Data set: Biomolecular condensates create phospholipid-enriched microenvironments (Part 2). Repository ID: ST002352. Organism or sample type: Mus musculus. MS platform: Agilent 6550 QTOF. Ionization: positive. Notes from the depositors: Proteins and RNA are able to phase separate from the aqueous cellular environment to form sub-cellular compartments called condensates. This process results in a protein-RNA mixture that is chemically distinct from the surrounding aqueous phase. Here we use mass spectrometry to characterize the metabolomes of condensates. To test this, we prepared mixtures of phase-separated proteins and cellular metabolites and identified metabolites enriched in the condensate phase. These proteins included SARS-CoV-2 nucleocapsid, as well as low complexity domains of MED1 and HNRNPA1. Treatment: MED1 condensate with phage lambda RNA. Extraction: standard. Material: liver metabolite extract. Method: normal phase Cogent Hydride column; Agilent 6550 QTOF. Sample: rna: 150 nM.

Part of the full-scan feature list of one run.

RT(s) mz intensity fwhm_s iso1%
9 139.1 2.6e3 7 -
9 396.4 9.9e2 11 -
9 304.2 8.4e2 4 -
10 382.4 1.6e3 22 -
10 119.1 1.1e3 13 -
10 511.5 1.0e3 7 -
10 568.5 9.4e2 13 -
10 234.2 8.0e2 9 -
12 95.1 5.0e3 8 -
12 298.3 1.4e3 22 -
12 554.5 7.6e2 9 -
13 169.2 1.3e3 7 -
14 314.3 5.4e3 18 -
14 273.2 9.6e2 14 -
14 465.4 9.3e2 9 -
14 107.1 9.0e2 9 -
14 523.5 8.5e2 12 -
14 176.1 7.8e2 13 -
14 189.1 7.6e2 8 -
15 325.3 3.7e3 13 -
15 139.1 3.0e3 10 -
15 125.1 2.5e3 11 -
15 284.3 2.1e3 7 -
15 260.2 1.8e3 16 -
15 411.4 1.5e3 18 -
15 163.1 1.2e3 20 -
15 351.3 1.1e3 18 -
15 403.3 1.1e3 13 -
15 467.4 1.0e3 8 -
15 221.1 9.6e2 9 -
15 387.3 9.5e2 10 -
15 203.1 6.5e2 10 -
17 251.2 1.5e3 8 -
17 291.2 9.5e2 8 -
18 239.2 3.2e3 13 -
18 299.2 1.8e3 13 -
18 326.3 1.5e3 7 -
18 150.1 7.7e2 10 -
18 447.3 6.8e2 11 -
19 111.1 3.4e3 5 -
